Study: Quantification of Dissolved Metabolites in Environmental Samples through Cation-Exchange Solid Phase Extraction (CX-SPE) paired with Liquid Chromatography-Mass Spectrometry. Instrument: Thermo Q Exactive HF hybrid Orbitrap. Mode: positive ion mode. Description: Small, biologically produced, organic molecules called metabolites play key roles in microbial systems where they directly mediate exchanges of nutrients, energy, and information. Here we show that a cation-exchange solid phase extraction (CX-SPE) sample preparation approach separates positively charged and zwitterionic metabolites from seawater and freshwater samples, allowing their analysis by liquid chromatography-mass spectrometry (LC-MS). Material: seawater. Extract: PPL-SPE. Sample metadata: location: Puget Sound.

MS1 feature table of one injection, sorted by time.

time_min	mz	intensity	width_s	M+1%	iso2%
4.17	150.077	9.4e4	20	-	-
4.17	265.118	1.8e4	7	-	-
4.18	121.076	2.7e4	8	-	-
4.18	67.030	2.6e4	240	-	-
4.18	325.139	2.2e4	29	-	-
4.18	100.051	1.9e4	11	-	-
4.18	186.113	1.6e4	12	-	-
4.20	220.169	2.2e4	16	-	-
4.20	164.067	1.9e4	9	-	-
4.20	164.082	1.7e4	10	-	-
4.22	105.045	1.5e5	91	-	-
4.22	381.109	2.7e4	27	-	-
4.22	484.057	2.6e4	119	-	-
4.22	300.144	2.4e4	14	-	-
4.22	279.134	2.3e4	11	-	-
4.22	493.327	2.3e4	4	-	-
4.22	100.087	2.1e4	33	-	-
4.22	506.205	2.0e4	18	-	-
4.22	212.164	1.8e4	8	-	-
4.22	439.211	1.8e4	23	-	-
4.22	183.101	1.7e4	15	-	-
4.23	209.128	2.7e4	259	-	-
4.23	240.123	2.5e4	72	-	-
4.23	126.055	2.2e4	15	-	-
4.23	227.183	2.1e4	20	-	-
4.23	256.264	2.1e4	15	-	-
4.23	226.211	1.9e4	13	-	-
4.23	275.103	1.9e4	19	-	-
4.23	251.223	1.8e4	7	-	-
4.25	145.076	2.2e4	29	-	-
4.25	168.065	2.1e4	7	-	-
4.25	89.080	1.9e4	6	-	-
4.25	61.061	1.8e4	7	-	-
4.25	227.102	1.8e4	4	-	-
4.26	225.123	2.7e4	69	-	-
4.26	117.103	2.3e4	16	-	-
4.26	406.056	2.1e4	9	-	-
4.26	155.081	2.1e4	8	-	-
4.26	218.211	1.9e4	25	-	-
4.26	251.985	1.8e4	11	-	-
4.26	256.154	1.8e4	14	-	-
4.28	431.384	5.4e4	242	-	-
4.28	209.154	3.4e4	267	-	-
4.28	663.453	2.8e4	205	-	-
4.28	212.897	2.7e4	39	-	-
4.28	217.107	2.5e4	17	-	-
4.28	91.042	2.2e4	25	-	-
4.28	289.176	2.0e4	9	-	-
4.28	227.608	1.9e4	28	-	-
4.28	312.144	1.9e4	15	-	-
4.28	261.144	1.7e4	10	-	-
4.29	292.035	7.9e4	142	-	-
4.29	98.985	3.5e4	305	-	-
4.29	680.480	3.2e4	71	-	-
4.29	267.134	2.4e4	38	-	-
4.29	198.112	2.2e4	38	-	-
4.29	385.197	2.0e4	9	-	-
4.29	113.060	2.0e4	24	-	-
4.29	505.120	1.7e4	9	-	-
4.31	721.507	7.5e4	343	-	-
4.31	416.214	3.7e4	64	-	-
4.31	235.108	2.1e4	17	-	-
4.31	329.170	1.9e4	12	-	-
4.31	108.081	1.9e4	15	-	-
4.31	506.205	1.8e4	6	-	-
4.33	248.149	2.8e4	55	-	-
4.33	82.945	2.1e4	12	-	-
4.33	164.093	1.8e4	22	-	-
4.34	398.125	4.3e4	112	-	-
4.34	111.081	2.2e4	22	-	-
4.34	100.051	1.9e4	9	-	-
4.36	245.078	2.6e4	41	-	-
4.36	180.113	2.1e4	11	-	-
4.36	143.118	2.0e4	4	-	-
4.36	216.159	2.0e4	6	-	-
4.36	212.164	1.9e4	8	-	-
4.36	216.095	1.8e4	7	-	-
4.36	250.107	1.7e4	18	-	-
4.36	191.143	1.7e4	7	-	-
4.37	94.046	2.4e4	29	-	-
4.37	102.055	1.9e4	12	-	-
4.39	203.092	2.2e4	30	-	-
4.39	163.086	1.7e4	10	-	-
4.39	174.112	1.6e4	14	-	-
4.40	156.138	1.7e5	25	-	-
4.40	406.204	2.3e4	7	-	-
4.40	251.985	2.0e4	9	-	-
4.40	188.128	1.7e4	17	-	-
4.42	464.172	2.7e4	15	-	-
4.43	82.049	2.2e4	9	-	-
4.43	164.082	1.6e4	6	-	-
4.45	318.155	2.0e4	12	-	-
4.45	234.185	2.0e4	28	-	-
4.45	213.160	2.0e4	10	-	-
4.45	61.061	1.8e4	11	-	-
4.45	168.065	1.8e4	15	-	-
4.45	145.097	1.6e4	15	-	-
4.47	244.191	9.3e4	319	-	-
4.47	102.067	4.8e4	15	-	-
4.47	150.055	2.5e4	19	-	-
